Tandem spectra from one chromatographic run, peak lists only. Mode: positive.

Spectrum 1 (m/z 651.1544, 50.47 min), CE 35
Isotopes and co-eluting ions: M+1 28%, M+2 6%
271.1039 100
519.1736 58
565.2219 6
433.1735 5

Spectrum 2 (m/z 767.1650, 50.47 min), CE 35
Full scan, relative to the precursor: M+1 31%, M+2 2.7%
301.1253 100
635.1588 41
549.2164 39
681.1862 10
258.1825 8
286.0365 4
519.1805 4
463.1948 4
229.0913 3

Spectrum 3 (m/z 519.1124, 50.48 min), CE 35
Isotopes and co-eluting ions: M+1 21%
271.0871 100
272.0697 35
433.1772 4

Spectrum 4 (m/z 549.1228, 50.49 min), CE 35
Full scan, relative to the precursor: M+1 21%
301.0754 100
463.1129 26
505.2089 5

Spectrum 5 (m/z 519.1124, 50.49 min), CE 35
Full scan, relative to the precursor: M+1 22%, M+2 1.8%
271.0801 100

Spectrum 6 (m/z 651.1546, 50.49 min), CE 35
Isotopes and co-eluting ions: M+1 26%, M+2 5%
271.0672 100
519.1411 60
565.1691 6
433.1835 5

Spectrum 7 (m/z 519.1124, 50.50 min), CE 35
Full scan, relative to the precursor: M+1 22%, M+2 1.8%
271.1301 100
272.1024 30
433.1086 3

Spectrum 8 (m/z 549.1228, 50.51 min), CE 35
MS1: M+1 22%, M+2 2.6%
301.1042 100
463.0955 26
505.2601 4
531.1442 4

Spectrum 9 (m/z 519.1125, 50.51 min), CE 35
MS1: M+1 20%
271.0622 100

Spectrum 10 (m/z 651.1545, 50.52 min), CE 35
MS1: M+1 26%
271.0894 100
519.2228 57
565.1962 5
433.2308 5

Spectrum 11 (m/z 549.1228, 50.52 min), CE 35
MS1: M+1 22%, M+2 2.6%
301.1182 100
302.1310 36
463.1608 25
464.1292 13
505.1423 6
506.2524 3

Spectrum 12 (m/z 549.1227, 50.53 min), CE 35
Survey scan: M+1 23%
301.1271 100
463.1071 26
505.0993 4
531.0832 3

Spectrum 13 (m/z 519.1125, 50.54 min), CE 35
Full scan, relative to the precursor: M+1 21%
271.0610 100

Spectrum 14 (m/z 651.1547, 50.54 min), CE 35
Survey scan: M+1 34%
271.1037 100
519.1763 63
565.1984 6
433.1791 6
475.2267 4

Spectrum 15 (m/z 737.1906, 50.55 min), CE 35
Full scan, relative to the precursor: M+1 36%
519.1736 100
271.0894 88
433.1974 7
651.2214 5
489.2473 5
605.1614 4
475.3497 4

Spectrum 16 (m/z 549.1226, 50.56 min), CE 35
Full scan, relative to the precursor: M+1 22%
301.0931 100
463.0963 25
505.1873 5
531.2164 3

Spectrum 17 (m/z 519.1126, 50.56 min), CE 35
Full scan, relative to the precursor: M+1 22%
271.0583 100

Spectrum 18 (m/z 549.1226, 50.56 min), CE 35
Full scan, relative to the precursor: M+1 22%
301.1161 100
463.1346 25
302.2222 23
464.2045 9
505.1534 6
531.1249 3

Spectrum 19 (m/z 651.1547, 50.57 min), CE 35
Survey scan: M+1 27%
271.0890 100
519.1747 59
565.2151 6
433.2114 5
475.1332 4
618.2610 3

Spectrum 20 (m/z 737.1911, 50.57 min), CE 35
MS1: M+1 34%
519.1790 100
271.0811 89
433.1769 8
651.2374 5
475.1818 4
489.1942 4
605.1565 3

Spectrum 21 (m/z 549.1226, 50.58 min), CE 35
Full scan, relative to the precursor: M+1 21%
301.1377 100
463.1519 25
505.2176 5
531.1356 3

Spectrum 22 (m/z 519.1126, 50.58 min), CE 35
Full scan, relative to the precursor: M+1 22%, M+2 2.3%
271.0914 100

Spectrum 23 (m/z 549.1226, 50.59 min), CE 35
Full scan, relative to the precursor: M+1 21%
301.1326 100
302.2027 32
463.1180 25
464.0720 12
505.1900 6

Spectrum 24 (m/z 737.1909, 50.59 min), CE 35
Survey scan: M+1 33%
519.1824 100
271.0742 92
433.1186 9
489.2941 5
651.2393 5

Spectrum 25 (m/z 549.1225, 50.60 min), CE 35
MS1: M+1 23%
301.1127 100
463.1019 25
505.2481 5
531.2210 3

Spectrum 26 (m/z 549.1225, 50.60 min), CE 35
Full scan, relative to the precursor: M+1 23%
301.1470 100
302.1267 29
463.1343 24
464.1901 11
505.1615 6
531.1580 3

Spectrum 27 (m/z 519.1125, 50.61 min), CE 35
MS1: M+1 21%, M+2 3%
271.0902 100

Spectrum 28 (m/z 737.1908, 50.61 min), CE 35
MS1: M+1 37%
519.1534 100
271.1601 82
433.2355 8
651.1081 5
489.3259 5
475.0731 4

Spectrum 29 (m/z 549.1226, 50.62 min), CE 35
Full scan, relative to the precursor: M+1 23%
301.1216 100
463.2017 23
505.2502 6

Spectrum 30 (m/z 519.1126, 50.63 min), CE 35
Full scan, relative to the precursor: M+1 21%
271.0799 100

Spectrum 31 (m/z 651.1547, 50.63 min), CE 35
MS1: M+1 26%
271.0661 100
519.1771 56
618.2404 6
565.1420 5
465.2798 5
433.1794 4

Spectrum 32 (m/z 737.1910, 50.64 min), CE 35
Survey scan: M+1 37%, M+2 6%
519.1759 100
271.1029 88
433.1882 7
489.2740 5
651.1965 4
475.2370 3

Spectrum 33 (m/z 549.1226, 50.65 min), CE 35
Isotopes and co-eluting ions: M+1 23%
301.0964 100
463.1210 25
505.2220 6
531.1154 4

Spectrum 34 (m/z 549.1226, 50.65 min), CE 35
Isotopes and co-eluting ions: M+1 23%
301.1406 100
463.1198 26
302.2128 22
464.0914 8
505.1197 6

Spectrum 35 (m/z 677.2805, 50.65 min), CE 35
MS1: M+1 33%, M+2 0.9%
659.4900 100
500.3176 54
658.2095 28
501.2797 26
633.4532 24
627.3522 22
645.4625 17
641.2507 16
545.3428 14
649.5399 14

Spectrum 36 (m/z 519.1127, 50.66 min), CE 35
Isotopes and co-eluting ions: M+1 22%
271.0606 100
433.1700 3

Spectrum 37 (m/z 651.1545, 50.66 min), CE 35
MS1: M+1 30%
271.0623 100
519.1743 62
618.2579 6
565.2039 5
433.1076 5
465.2628 4
475.2336 4

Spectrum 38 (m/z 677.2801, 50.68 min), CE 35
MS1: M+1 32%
500.2160 100
659.5222 75
501.3100 62
645.4260 62
585.4207 47
631.0939 46
271.1931 43
547.3079 39
511.3214 38
626.5451 29

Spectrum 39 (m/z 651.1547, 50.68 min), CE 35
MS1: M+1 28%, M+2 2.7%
271.0857 100
519.1376 64
618.2988 9
565.2195 7
433.1901 6
465.2998 4
475.1647 4

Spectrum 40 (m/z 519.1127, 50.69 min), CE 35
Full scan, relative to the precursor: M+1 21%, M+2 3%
271.0914 100
433.1593 4

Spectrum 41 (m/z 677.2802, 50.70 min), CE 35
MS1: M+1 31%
659.3216 100
658.6194 37
627.3376 23
645.3225 21
500.4635 18
501.4160 13
644.2719 10
641.4648 10
617.2159 9
554.6276 6

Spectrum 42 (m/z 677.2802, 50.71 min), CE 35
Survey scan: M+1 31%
659.4023 100
660.3849 66
645.7761 51
516.7070 26
507.1009 17
498.5875 17
611.5948 15
642.4980 15
651.6868 14
646.7067 14

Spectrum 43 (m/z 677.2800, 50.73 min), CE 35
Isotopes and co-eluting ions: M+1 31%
659.3235 100
645.4196 63
649.5067 40
501.3603 37
648.5828 19
632.7606 18
658.4750 16
303.0248 16
509.4983 16
500.2781 14

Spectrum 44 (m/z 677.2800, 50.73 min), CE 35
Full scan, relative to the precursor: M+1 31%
660.4291 100
659.3618 77
516.3987 34
627.5632 33
645.4653 33
502.3067 22
618.7535 15
634.4426 13
646.5264 10
520.2300 10

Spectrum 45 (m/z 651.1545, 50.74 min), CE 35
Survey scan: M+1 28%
271.0797 100
519.1944 59
618.1956 5
565.2419 5
433.2086 4

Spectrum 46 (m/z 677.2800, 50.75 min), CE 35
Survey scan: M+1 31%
659.1933 100
645.2036 20
658.5510 16
649.7361 15
627.5056 10
520.5175 10
633.2224 9
501.3557 8
575.3268 7
433.1191 6

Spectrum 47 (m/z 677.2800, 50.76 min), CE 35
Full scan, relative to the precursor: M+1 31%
659.6161 100
660.4808 56
516.4598 11
645.4351 11
661.2122 11
646.5549 10
640.2952 9
634.4353 8
559.1020 7
655.7950 6

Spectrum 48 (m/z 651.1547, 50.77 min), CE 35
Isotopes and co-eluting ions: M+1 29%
271.0927 100
519.1652 60
565.0594 5
433.1871 5
475.2415 3
618.2922 3

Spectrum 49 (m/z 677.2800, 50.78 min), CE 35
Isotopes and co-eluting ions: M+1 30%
659.1887 100
645.2446 19
641.4009 9
627.4534 8
633.3879 7
645.8832 5
373.2365 4
353.3673 4

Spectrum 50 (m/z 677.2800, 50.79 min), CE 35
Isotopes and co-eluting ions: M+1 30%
660.3498 100
659.4491 61
646.4676 18
645.3910 12
634.3572 12
628.3489 10
651.5414 10
515.4561 9
513.2396 7
544.5128 6

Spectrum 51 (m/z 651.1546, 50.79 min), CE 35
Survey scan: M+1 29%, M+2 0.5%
271.0724 100
519.1580 61
565.2271 5
433.1162 5
475.1715 3
618.2328 3

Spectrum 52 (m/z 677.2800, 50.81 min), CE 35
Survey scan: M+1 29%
659.5046 100
658.8274 78
509.3682 25
633.0236 23
645.4412 22
506.5225 20
640.6301 16
660.3167 16
497.4792 15
648.6389 15

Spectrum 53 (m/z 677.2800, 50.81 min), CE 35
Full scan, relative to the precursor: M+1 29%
660.3140 100
659.5045 62
646.3710 20
645.3408 19
627.2048 12
628.4901 11
634.4749 9
514.8093 9
616.3590 7
516.8550 7

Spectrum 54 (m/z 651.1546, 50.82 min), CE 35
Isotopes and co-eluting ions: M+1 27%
271.0673 100
519.2667 58
565.1737 6
433.1791 4
475.3184 4

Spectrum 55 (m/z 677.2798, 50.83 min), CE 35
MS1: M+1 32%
659.3397 100
645.4493 55
658.1970 44
641.1948 29
649.4600 28
627.4184 26
648.4422 25
359.0121 19
301.3328 17
496.1796 15

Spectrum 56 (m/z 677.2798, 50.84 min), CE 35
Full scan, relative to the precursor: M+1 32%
659.3566 100
660.4327 77
646.3221 36
645.3054 31
627.0880 28
586.2484 19
628.4380 18
369.3618 14
642.2893 13
650.4339 12

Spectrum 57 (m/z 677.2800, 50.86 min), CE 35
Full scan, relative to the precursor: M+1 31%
659.2964 100
645.4608 38
641.3699 15
660.8525 12
488.2094 11
633.4374 9
627.6172 8
470.0809 6
649.3942 5
512.4086 5

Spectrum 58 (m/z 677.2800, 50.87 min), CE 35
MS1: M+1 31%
659.2349 100
646.3422 32
641.4303 32
645.3079 29
628.2869 17
642.3015 15
618.4301 15
660.3193 13
301.2343 13
553.5156 12

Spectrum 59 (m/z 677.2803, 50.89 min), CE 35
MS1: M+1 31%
659.3784 100
644.5424 42
658.3278 37
648.4551 28
545.5338 24
645.6528 24
627.4221 24
641.5262 20
589.3126 18
271.0034 16

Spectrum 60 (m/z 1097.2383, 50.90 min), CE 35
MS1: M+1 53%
1053.7365 100
1052.4518 57
920.6141 38
1078.3091 22
893.1321 21
399.1241 20
934.4644 18
900.5208 18
973.6333 15
935.8710 15

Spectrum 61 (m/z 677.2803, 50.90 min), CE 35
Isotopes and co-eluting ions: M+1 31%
660.3516 100
659.2668 40
646.2085 33
616.4686 11
650.3226 11
521.5711 10
641.2819 9
347.3491 8
465.3976 7
511.2389 7

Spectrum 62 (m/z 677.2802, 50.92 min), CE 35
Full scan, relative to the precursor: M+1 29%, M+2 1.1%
659.4409 100
645.2437 29
627.4035 16
644.4095 12
522.3709 11
325.0720 11
500.1146 10
538.6844 10
658.6900 10
641.2988 9

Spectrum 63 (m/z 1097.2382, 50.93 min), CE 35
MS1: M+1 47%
1052.6296 100
1053.3794 59
932.3264 27
386.3372 23
933.8435 23
739.6079 18
821.4429 14
826.6207 14
848.2566 13
1079.5840 11

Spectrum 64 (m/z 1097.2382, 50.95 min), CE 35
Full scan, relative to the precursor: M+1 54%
1052.7371 100
1053.6548 46
1079.8057 33
849.5696 20
1078.3566 18
782.5526 17
920.7762 15
997.3855 15
871.4569 14
591.6130 12

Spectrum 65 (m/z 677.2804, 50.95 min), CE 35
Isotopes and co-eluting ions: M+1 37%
658.8416 100
659.4603 69
645.3148 65
500.9971 65
601.5315 44
644.3355 37
610.3317 32
615.6227 23
627.5564 22
506.0975 22

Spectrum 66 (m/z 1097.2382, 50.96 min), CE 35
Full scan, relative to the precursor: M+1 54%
1079.6202 100
1080.3839 79
997.8833 65
1053.5865 52
1054.6462 45
1065.6295 40
1063.8291 37
1035.5402 35
836.2352 32
432.9609 31

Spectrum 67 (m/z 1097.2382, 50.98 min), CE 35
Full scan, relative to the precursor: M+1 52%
1052.5728 100
1078.7498 59
1079.6013 50
848.5341 29
1081.5471 29
967.5714 26
1078.0576 26
1053.4554 26
1064.4780 22
890.4744 20

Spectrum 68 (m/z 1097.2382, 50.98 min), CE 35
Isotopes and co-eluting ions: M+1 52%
1079.6460 100
599.2731 56
809.4570 39
499.1675 37
1043.8481 37
1053.3794 37
1053.9801 32
1012.8120 24
899.5568 24
1077.3546 24

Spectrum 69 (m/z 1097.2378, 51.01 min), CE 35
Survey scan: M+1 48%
1053.8022 100
1052.6428 83
1079.4978 62
826.5945 38
848.1965 33
681.0192 28
962.1421 20
579.3240 16
934.0681 15
782.8272 11

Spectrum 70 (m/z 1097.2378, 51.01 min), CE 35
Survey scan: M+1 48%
1053.6990 100
1043.0808 32
1054.6206 31
1052.7256 24
848.9933 20
1037.7914 16
1065.6128 16
734.4625 15
1061.9249 15
912.8606 11

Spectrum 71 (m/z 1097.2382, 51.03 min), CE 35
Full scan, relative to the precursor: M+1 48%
1052.6716 100
1053.6140 31
1071.5980 25
636.5388 19
1078.5068 19
673.3693 16
831.7095 13
898.9069 13
1057.6951 11
702.6763 11

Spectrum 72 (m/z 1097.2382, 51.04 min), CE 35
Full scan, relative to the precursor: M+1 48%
1053.5786 100
892.1482 20
975.5490 18
1016.1649 17
1059.6689 16
946.7075 15
1086.4658 14
850.8341 12
609.4591 12
599.3573 12

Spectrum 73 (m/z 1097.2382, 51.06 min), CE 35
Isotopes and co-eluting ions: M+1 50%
1053.7498 100
1078.5162 97
1052.6653 86
756.6586 28
543.4101 24
707.3027 22
616.4603 21
989.7555 20
792.4611 20
878.4272 20

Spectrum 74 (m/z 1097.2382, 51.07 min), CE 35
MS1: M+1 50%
1053.6552 100
1054.7810 47
918.7479 32
915.1595 31
1043.3496 26
935.2876 25
539.2620 18
776.3909 16
770.1547 16
917.3947 15

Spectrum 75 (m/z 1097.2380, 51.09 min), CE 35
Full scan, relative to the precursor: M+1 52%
1052.5100 100
1053.7054 45
847.9578 28
749.9883 26
819.4561 22
1078.6342 20
848.9885 17
727.2190 16
939.8671 15
794.4706 14

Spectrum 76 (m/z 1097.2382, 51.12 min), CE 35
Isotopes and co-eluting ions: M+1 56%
1052.6095 100
1053.6429 42
1078.4391 24
892.4404 20
782.8812 11
849.6476 11
935.2001 10
812.4851 9
797.6492 8
745.0450 8

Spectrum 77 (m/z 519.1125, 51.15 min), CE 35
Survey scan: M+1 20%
271.0656 100
433.1663 4

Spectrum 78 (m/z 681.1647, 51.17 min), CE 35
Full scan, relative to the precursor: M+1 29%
301.1259 100
549.1702 46
286.0920 9
595.1037 6
463.1121 5

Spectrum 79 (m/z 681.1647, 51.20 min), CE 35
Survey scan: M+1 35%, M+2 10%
301.1173 100
549.2403 51
286.1725 9
595.1018 7
463.2038 5
505.1218 4

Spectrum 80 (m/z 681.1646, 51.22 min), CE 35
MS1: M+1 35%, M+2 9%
301.0932 100
549.2171 50
286.0531 9
595.0498 7
463.1016 6
505.1420 4

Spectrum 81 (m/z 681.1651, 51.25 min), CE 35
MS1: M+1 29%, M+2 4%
301.1270 100
549.1619 50
286.2114 11
595.0307 8
463.1644 5
505.2183 3

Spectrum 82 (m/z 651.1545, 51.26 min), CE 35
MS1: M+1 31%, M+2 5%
271.0865 100
519.1620 60
565.1174 5
433.0725 5
632.3362 5
475.2202 3

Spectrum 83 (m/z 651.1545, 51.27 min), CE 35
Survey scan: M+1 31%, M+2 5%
271.0876 100
519.1785 57
272.1833 13
520.2601 13
565.0739 5
433.0940 4
475.1658 4

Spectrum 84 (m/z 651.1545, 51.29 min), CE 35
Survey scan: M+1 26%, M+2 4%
271.0949 100
519.1327 60
565.1889 6
433.0967 5
475.2021 4
632.3425 3

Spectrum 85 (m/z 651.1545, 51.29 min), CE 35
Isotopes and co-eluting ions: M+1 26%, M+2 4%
271.0923 100
519.1170 62
272.1316 15
520.2260 14
565.1169 6
433.1434 5
475.2053 3

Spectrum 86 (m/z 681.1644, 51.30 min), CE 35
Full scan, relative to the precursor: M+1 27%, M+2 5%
301.1312 100
549.2469 50
286.0314 10
595.1263 6
463.0928 4
505.1388 4

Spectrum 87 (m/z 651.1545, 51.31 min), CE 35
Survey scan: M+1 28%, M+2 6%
271.0981 100
519.2076 60
565.2989 6
433.1156 5
632.3531 4

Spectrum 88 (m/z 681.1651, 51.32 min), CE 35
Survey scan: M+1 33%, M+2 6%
301.1223 100
549.1472 50
286.1122 10
595.0670 8
463.1213 5
505.1082 4

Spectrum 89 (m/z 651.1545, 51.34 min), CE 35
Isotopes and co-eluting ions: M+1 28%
271.0750 100
519.1800 60
433.0688 5
565.3143 4
632.3571 4

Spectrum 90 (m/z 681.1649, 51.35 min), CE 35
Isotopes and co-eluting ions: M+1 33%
301.1019 100
549.1671 49
286.1065 9
595.2459 5
463.0944 5

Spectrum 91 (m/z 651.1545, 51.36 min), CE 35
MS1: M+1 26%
271.0684 100
519.1580 58
433.0682 6
565.1898 6
632.3871 3

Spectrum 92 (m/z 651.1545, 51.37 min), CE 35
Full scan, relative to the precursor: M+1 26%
271.1098 100
519.1796 62
520.2291 13
272.1663 11
565.1061 5
433.1249 4

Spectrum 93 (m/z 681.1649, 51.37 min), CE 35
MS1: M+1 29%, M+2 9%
301.0905 100
549.2680 52
286.1635 10
595.2560 6
463.1901 5
505.2465 4

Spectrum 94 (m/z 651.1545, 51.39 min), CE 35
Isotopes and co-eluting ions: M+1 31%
271.0689 100
519.1652 61
565.2236 6
433.1806 5

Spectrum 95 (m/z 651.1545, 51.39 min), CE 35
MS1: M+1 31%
271.0706 100
519.1575 61
272.0533 15
520.1797 13
565.1516 6
433.0139 4

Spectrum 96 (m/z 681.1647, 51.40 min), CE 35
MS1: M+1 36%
301.0949 100
549.1559 47
286.0863 8
595.1825 6
463.1610 6
505.0874 4

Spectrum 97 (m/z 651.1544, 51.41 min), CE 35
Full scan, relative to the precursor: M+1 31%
271.0469 100
519.1437 57
565.0721 5
433.1402 4

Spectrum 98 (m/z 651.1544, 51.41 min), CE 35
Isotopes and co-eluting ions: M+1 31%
271.0704 100
519.1497 60
272.0358 14
520.2317 12
433.1537 5
565.1215 5
475.1346 4

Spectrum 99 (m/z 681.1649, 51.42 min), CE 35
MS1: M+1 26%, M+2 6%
301.1094 100
549.1474 51
286.1534 10
595.1238 6
463.2012 6

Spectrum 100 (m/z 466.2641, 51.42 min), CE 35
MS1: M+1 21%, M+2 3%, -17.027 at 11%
295.0432 100
258.7285 60
421.2364 17
294.1987 14
330.0895 12
240.9334 11
137.1118 10
269.2129 9
448.2663 9
422.1737 9

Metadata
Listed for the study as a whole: Petroselinum crispum, blank sample
Instrument: LTQ-FT (Thermo Fisher Scientific)
This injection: treatment: cultivation shelf grown, 34S labeled; tissue: shoot; cultivar: Paramount; organism: Petroselinum crispum
Dataset: LC-MS analysis of parsley
Accession: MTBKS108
